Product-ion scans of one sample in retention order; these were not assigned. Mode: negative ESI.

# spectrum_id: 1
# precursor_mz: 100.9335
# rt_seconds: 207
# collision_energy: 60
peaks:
59.014 | 3
59.947 | 1
73.029 | 4
83.931 | 16
100.934 | 100

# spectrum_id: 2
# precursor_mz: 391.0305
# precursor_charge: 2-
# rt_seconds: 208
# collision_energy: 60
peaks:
124.017 | 16
125.025 | 27
145.030 | 27
169.014 | 19
173.024 | 16
229.015 | 29
257.010 | 15
275.020 | 45
300.999 | 100
391.032 | 16

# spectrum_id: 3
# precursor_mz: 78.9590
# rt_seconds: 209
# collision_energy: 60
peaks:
62.964 | 1
78.959 | 100

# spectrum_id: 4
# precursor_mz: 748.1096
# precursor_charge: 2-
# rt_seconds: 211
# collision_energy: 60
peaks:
125.024 | 8
145.030 | 7
201.020 | 7
229.015 | 9
231.030 | 7
249.040 | 27
275.020 | 18
283.997 | 7
300.999 | 100
302.002 | 8

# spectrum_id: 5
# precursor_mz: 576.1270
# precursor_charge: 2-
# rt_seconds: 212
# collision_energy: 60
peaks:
91.461 | 14
109.029 | 20
123.045 | 22
125.024 | 100
151.040 | 37
161.024 | 29
175.040 | 14
243.030 | 16
289.072 | 40
407.078 | 14

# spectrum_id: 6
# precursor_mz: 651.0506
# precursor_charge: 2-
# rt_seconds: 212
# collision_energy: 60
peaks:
123.045 | 24
125.024 | 26
137.025 | 24
249.040 | 27
275.020 | 63
289.072 | 61
300.999 | 100
457.021 | 35
467.027 | 48
493.004 | 34

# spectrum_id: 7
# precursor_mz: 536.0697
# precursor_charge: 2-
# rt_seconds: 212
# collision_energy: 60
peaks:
123.045 | 10
145.030 | 11
173.024 | 9
201.019 | 10
229.015 | 10
249.041 | 12
275.019 | 21
283.996 | 12
299.991 | 9
300.999 | 100

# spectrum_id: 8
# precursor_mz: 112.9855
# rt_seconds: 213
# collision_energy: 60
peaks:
68.996 | 100
112.986 | 2

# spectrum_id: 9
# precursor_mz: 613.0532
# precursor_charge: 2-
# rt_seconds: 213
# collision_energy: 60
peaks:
137.024 | 31
161.025 | 15
229.014 | 22
249.041 | 17
257.010 | 15
275.019 | 45
299.991 | 28
300.999 | 100
322.982 | 18
440.985 | 15

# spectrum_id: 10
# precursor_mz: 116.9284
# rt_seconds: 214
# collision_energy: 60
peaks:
71.050 | 8
73.030 | 2
99.926 | 93
116.929 | 100

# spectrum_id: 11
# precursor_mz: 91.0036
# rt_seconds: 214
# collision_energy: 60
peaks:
60.532 | 100
80.256 | 83
82.173 | 89
89.477 | 89

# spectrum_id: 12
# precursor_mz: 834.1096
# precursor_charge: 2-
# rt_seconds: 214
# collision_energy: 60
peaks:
149.025 | 80
161.025 | 53
163.004 | 31
165.019 | 100
177.020 | 96
275.020 | 27
300.999 | 66
327.051 | 91
467.025 | 49
493.005 | 67

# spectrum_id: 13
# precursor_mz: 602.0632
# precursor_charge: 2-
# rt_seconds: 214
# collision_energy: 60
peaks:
109.030 | 33
123.045 | 34
137.025 | 30
229.014 | 29
249.040 | 28
275.020 | 56
289.072 | 45
300.999 | 100
467.026 | 47
493.006 | 37

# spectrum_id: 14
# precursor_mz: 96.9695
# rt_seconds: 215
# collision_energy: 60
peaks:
78.959 | 100
96.970 | 9

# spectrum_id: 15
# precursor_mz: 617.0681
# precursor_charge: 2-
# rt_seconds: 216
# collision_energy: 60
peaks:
125.025 | 16
145.030 | 15
173.024 | 11
185.025 | 10
203.035 | 15
229.014 | 15
231.030 | 18
249.040 | 40
275.020 | 29
300.999 | 100

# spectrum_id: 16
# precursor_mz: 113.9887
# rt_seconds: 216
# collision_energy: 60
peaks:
68.996 | 100
69.999 | 94
113.989 | 5

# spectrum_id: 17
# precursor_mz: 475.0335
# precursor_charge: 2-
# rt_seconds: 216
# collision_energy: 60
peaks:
95.014 | 41
123.009 | 46
125.024 | 40
145.029 | 23
173.024 | 22
201.020 | 23
229.015 | 26
275.020 | 43
300.999 | 100
391.030 | 36

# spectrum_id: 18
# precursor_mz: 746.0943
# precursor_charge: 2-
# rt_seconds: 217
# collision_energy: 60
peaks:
125.024 | 100
137.024 | 26
161.025 | 35
249.040 | 27
275.020 | 33
289.073 | 44
300.999 | 59
407.077 | 40
467.026 | 28
493.006 | 31

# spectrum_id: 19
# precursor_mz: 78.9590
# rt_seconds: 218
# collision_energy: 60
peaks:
62.964 | 1
78.959 | 100

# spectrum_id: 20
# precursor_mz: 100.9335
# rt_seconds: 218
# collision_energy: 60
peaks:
59.014 | 3
73.030 | 6
83.931 | 16
100.934 | 100

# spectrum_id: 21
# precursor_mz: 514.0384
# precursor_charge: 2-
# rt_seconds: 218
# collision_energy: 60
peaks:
123.009 | 24
125.025 | 38
145.030 | 29
201.020 | 26
229.015 | 24
231.030 | 39
248.032 | 34
249.041 | 100
275.020 | 40
301.000 | 49

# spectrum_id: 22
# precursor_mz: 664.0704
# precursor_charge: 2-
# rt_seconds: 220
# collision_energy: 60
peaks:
109.030 | 45
123.045 | 44
125.024 | 100
137.024 | 39
249.040 | 58
275.020 | 77
289.072 | 62
300.999 | 96
467.025 | 55
493.005 | 37

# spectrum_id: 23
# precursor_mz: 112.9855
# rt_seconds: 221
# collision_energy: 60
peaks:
68.996 | 100
112.986 | 3

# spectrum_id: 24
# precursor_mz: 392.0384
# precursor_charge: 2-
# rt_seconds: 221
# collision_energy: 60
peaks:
91.458 | 54
91.464 | 59
107.014 | 32
125.025 | 100
169.015 | 66
301.001 | 70
307.027 | 32
316.034 | 82
616.260 | 33
661.921 | 38

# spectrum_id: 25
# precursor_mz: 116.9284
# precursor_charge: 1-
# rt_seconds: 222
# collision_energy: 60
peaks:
73.030 | 3
99.926 | 93
116.929 | 100

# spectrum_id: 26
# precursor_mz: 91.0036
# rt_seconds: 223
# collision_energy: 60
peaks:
55.002 | 78
55.162 | 100
68.752 | 74
73.344 | 77

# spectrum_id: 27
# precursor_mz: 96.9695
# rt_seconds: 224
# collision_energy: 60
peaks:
78.959 | 100
96.970 | 9

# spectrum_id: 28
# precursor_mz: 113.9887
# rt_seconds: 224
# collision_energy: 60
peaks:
68.996 | 100
69.999 | 93
113.989 | 5

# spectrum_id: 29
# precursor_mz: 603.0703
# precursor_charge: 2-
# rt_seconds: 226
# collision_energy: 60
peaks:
109.030 | 37
123.045 | 42
125.024 | 68
169.015 | 40
249.040 | 73
275.019 | 81
289.072 | 51
300.999 | 100
315.015 | 36
343.008 | 47

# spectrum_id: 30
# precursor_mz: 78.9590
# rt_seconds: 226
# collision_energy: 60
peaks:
62.964 | 1
78.959 | 100

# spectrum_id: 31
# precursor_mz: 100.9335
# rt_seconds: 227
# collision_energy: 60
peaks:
59.014 | 3
73.029 | 6
83.931 | 17
100.934 | 100

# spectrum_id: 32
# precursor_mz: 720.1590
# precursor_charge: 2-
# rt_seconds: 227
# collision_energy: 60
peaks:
109.030 | 17
123.045 | 16
125.025 | 100
151.040 | 19
161.024 | 33
175.040 | 12
243.030 | 23
287.056 | 18
289.072 | 34
407.079 | 15

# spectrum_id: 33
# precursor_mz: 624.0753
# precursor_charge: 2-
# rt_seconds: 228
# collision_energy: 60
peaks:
123.009 | 11
145.030 | 14
175.040 | 12
201.019 | 12
203.035 | 11
229.015 | 16
231.030 | 14
249.041 | 42
275.021 | 27
300.999 | 100

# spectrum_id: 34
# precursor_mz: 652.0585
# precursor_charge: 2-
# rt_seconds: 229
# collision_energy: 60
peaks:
109.030 | 28
123.045 | 32
125.025 | 100
137.024 | 36
169.015 | 41
249.040 | 65
275.020 | 73
289.073 | 65
301.000 | 79
343.010 | 47

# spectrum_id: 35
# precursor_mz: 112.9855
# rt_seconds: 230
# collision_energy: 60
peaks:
68.996 | 100
112.986 | 3

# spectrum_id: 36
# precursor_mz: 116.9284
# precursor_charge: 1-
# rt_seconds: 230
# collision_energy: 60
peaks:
73.030 | 3
99.926 | 88
116.929 | 100

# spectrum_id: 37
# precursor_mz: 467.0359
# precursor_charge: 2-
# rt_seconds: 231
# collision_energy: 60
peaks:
107.014 | 30
125.024 | 93
145.029 | 29
169.015 | 94
201.019 | 35
273.005 | 30
275.020 | 100
285.077 | 52
300.099 | 57
300.999 | 64

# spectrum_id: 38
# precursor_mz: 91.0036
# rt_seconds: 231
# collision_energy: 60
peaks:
55.403 | 79
64.328 | 82
67.858 | 100
72.912 | 87
79.002 | 88

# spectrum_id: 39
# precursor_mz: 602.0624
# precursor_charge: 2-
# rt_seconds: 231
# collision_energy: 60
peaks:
109.029 | 30
123.045 | 30
125.025 | 26
137.024 | 27
229.014 | 28
275.020 | 63
289.072 | 50
300.999 | 100
467.026 | 48
493.005 | 42

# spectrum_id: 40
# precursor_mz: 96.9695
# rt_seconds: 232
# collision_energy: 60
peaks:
78.959 | 100
96.970 | 9

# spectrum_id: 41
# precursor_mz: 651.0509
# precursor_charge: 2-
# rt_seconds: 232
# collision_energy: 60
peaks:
125.024 | 33
137.025 | 33
229.015 | 27
249.040 | 32
275.020 | 52
289.072 | 51
300.999 | 100
457.023 | 46
467.025 | 42
493.004 | 39

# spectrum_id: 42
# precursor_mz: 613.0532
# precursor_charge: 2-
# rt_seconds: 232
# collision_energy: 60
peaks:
125.024 | 21
137.024 | 37
145.029 | 21
201.020 | 18
229.014 | 25
249.041 | 30
275.020 | 57
299.991 | 26
300.999 | 100
322.981 | 30

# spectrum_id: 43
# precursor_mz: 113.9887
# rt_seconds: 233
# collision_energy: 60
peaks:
68.996 | 100
69.999 | 96
113.989 | 5

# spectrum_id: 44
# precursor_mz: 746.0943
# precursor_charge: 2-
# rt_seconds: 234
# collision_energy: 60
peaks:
109.029 | 39
125.024 | 100
137.025 | 49
161.024 | 56
275.020 | 40
289.072 | 85
300.999 | 74
407.077 | 52
467.026 | 45
493.004 | 42

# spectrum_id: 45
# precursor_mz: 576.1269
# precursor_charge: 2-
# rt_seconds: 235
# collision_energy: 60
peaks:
109.030 | 17
123.045 | 30
125.024 | 100
133.029 | 14
151.040 | 36
161.025 | 30
175.041 | 19
243.031 | 18
289.072 | 29
407.077 | 17

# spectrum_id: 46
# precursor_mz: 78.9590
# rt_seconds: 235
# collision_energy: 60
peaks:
62.964 | 1
78.959 | 100

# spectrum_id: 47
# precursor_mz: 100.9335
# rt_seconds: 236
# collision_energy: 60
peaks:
69.021 | 2
71.088 | 2
73.029 | 7
83.931 | 18
100.934 | 100

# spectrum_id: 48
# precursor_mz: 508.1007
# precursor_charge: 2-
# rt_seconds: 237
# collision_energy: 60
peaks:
109.030 | 22
123.045 | 31
125.025 | 100
137.024 | 12
151.040 | 33
161.025 | 18
175.041 | 14
243.030 | 14
245.081 | 11
289.073 | 17

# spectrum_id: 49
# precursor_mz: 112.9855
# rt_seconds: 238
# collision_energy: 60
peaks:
68.996 | 100
112.986 | 2

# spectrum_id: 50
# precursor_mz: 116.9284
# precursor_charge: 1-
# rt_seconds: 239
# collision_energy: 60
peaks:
73.030 | 3
99.926 | 95
116.929 | 100

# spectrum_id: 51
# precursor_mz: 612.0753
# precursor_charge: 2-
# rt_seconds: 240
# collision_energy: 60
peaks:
91.458 | 23
91.464 | 16
125.025 | 16
145.030 | 10
203.036 | 13
229.015 | 15
231.030 | 13
249.041 | 29
275.020 | 33
300.999 | 100

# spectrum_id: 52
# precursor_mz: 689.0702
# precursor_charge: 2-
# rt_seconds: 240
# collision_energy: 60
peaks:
109.030 | 24
123.045 | 18
125.024 | 100
135.030 | 23
137.024 | 37
161.025 | 31
177.018 | 19
237.040 | 43
289.072 | 32
300.999 | 18

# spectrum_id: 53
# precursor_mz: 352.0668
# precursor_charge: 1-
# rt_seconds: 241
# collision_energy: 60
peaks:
61.988 | 100

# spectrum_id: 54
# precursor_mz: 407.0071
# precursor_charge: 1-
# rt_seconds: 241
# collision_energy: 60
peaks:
99.926 | 49
116.929 | 100

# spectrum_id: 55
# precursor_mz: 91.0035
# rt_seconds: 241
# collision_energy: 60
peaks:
52.255 | 95
54.236 | 95
54.986 | 94
56.496 | 100
72.327 | 91

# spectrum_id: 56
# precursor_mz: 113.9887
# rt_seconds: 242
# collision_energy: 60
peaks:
68.996 | 100
69.999 | 97
113.989 | 4

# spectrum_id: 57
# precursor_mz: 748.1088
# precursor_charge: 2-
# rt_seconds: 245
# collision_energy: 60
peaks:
125.025 | 11
145.030 | 9
201.020 | 7
229.014 | 11
231.030 | 7
249.041 | 23
275.020 | 20
289.073 | 10
299.991 | 8
300.999 | 100

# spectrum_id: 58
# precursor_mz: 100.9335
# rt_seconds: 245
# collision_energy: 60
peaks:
59.014 | 3
73.029 | 6
74.923 | 2
83.931 | 15
100.934 | 100

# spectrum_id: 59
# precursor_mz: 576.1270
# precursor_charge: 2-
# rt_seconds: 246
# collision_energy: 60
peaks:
109.029 | 12
123.045 | 26
125.024 | 100
137.025 | 9
151.040 | 30
161.024 | 28
175.040 | 11
243.030 | 16
289.072 | 22
407.079 | 17

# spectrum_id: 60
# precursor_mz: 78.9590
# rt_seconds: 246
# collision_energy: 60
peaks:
62.964 | 1
78.959 | 100

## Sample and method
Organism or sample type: Quercus ilex
Mass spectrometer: Thermo Q Exactive Orbitrap
Preparation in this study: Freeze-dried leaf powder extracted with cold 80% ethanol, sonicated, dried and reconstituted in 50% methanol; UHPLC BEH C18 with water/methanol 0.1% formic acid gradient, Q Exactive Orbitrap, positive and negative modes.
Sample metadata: method: negative mode; material: leaf; treatment: control (watered, not inoculated); time: day 12; chromatography: Reversed phase; ACQUITY UPLC BEH C18 (100 x 2.1mm,1.7um)
Data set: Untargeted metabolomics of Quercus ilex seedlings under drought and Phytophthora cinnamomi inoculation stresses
